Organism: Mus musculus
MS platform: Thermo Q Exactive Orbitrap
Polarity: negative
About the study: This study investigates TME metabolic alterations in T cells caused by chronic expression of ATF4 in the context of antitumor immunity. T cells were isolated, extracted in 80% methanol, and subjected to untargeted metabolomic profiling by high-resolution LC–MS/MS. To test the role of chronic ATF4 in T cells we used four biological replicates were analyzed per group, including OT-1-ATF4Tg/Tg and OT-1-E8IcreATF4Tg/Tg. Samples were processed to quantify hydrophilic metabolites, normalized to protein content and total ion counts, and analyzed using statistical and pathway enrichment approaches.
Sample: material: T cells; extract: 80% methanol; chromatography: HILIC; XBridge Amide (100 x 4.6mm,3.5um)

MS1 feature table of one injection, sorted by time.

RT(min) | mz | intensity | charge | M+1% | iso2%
3.82 | 499.234 | 6.1e4 | - | - | -
3.82 | 159.965 | 5.5e4 | - | - | -
3.82 | 227.033 | 5.1e4 | - | - | -
3.82 | 211.109 | 3.9e4 | - | - | -
3.85 | 185.118 | 4.3e5 | - | - | -
3.85 | 265.108 | 3.9e5 | - | - | -
3.85 | 149.061 | 3.6e5 | - | - | -
3.85 | 187.134 | 3.3e5 | - | - | -
3.85 | 173.118 | 2.8e5 | - | - | -
3.85 | 115.076 | 2.8e5 | - | - | -
3.85 | 159.103 | 2.7e5 | - | - | -
3.85 | 500.278 | 2.5e5 | - | - | -
3.85 | 201.113 | 2.4e5 | - | - | -
3.85 | 580.363 | 2.3e5 | - | - | -
3.85 | 183.066 | 2.1e5 | - | - | -
3.85 | 301.121 | 2.1e5 | - | - | -
3.85 | 343.089 | 1.9e5 | - | - | -
3.85 | 552.330 | 1.7e5 | - | - | -
3.85 | 285.207 | 1.7e5 | - | - | -
3.85 | 452.278 | 1.6e5 | - | - | -
3.85 | 788.551 | 1.6e5 | 1 | 49 | -
3.85 | 431.135 | 1.6e5 | - | - | -
3.85 | 301.158 | 1.6e5 | - | - | -
3.85 | 227.129 | 1.4e5 | - | - | -
3.85 | 480.310 | 1.4e5 | - | - | -
3.85 | 241.144 | 1.3e5 | - | - | -
3.85 | 183.103 | 1.2e5 | - | - | -
3.85 | 343.213 | 1.1e5 | - | - | -
3.85 | 556.306 | 9.4e4 | - | - | -
3.85 | 436.284 | 9.3e4 | - | - | -
3.85 | 197.082 | 9.2e4 | - | - | -
3.85 | 221.139 | 9.1e4 | - | - | -
3.85 | 217.145 | 9.0e4 | - | - | -
3.85 | 147.012 | 8.5e4 | - | - | -
3.85 | 211.098 | 7.2e4 | - | - | -
3.85 | 197.118 | 6.8e4 | - | - | -
3.85 | 201.150 | 6.6e4 | - | - | -
3.85 | 172.062 | 6.1e4 | - | - | -
3.85 | 127.076 | 6.0e4 | - | - | -
3.85 | 213.077 | 5.9e4 | - | - | -
3.85 | 141.092 | 5.8e4 | - | - | -
3.85 | 245.139 | 5.7e4 | - | - | -
3.85 | 213.113 | 5.2e4 | - | - | -
3.85 | 225.113 | 4.3e4 | - | - | -
3.85 | 217.108 | 3.8e4 | - | - | -
3.85 | 123.009 | 3.4e4 | - | - | -
3.85 | 181.098 | 3.1e4 | - | - | -
3.88 | 228.160 | 8.2e4 | - | - | -
3.88 | 89.996 | 3.8e4 | - | - | -
3.91 | 217.003 | 2.5e5 | - | - | -
3.91 | 130.243 | 1.6e5 | - | - | -
3.91 | 116.075 | 8.1e4 | - | - | -
3.91 | 116.203 | 5.5e4 | - | - | -
3.91 | 146.082 | 3.9e4 | - | - | -
3.91 | 178.051 | 3.7e4 | - | - | -
3.96 | 201.025 | 2.6e5 | - | - | -
3.96 | 133.992 | 1.0e5 | - | - | -
3.96 | 199.097 | 9.5e4 | - | - | -
3.96 | 159.030 | 7.6e4 | - | - | -
3.96 | 242.220 | 3.6e4 | - | - | -
3.96 | 187.061 | 3.5e4 | - | - | -
3.96 | 267.233 | 3.3e4 | - | - | -
3.99 | 120.994 | 2.4e5 | - | - | -
3.99 | 120.889 | 2.3e5 | - | - | -
3.99 | 121.044 | 1.3e5 | - | - | -
3.99 | 116.067 | 8.1e4 | - | - | -
3.99 | 220.010 | 7.2e4 | - | - | -
3.99 | 130.104 | 6.1e4 | - | - | -
3.99 | 130.070 | 6.0e4 | - | - | -
3.99 | 203.023 | 4.3e4 | - | - | -
3.99 | 447.130 | 4.1e4 | - | - | -
3.99 | 190.072 | 4.0e4 | - | - | -
3.99 | 371.150 | 3.5e4 | - | - | -
3.99 | 701.536 | 3.5e4 | - | - | -
3.99 | 221.082 | 3.3e4 | - | - | -
3.99 | 190.108 | 3.1e4 | - | - | -
3.99 | 159.077 | 2.8e4 | - | - | -
3.99 | 295.140 | 2.6e4 | - | - | -
4.02 | 121.169 | 2.9e5 | - | - | -
4.02 | 89.022 | 2.3e5 | - | - | -
4.02 | 121.018 | 7.9e4 | - | - | -
4.02 | 156.998 | 4.3e4 | - | - | -
4.02 | 77.016 | 3.9e4 | - | - | -
4.02 | 133.075 | 3.8e4 | - | - | -
4.02 | 714.511 | 3.7e4 | - | - | -
4.02 | 124.049 | 2.3e4 | - | - | -
4.05 | 130.051 | 3.4e5 | - | - | -
4.05 | 143.083 | 3.0e4 | - | - | -
4.05 | 181.072 | 2.9e4 | - | - | -
4.07 | 121.065 | 3.0e5 | - | - | -
4.07 | 121.013 | 1.2e5 | - | - | -
4.07 | 130.127 | 1.2e5 | - | - | -
4.07 | 129.061 | 5.7e4 | - | - | -
4.07 | 135.050 | 3.9e4 | - | - | -
4.07 | 199.072 | 2.8e4 | - | - | -
4.07 | 125.024 | 2.7e4 | - | - | -
4.10 | 121.023 | 2.4e5 | 1 | 16 | -
4.10 | 145.087 | 2.2e5 | - | - | -
4.10 | 281.022 | 1.5e5 | - | - | -
4.10 | 116.076 | 9.3e4 | - | - | -
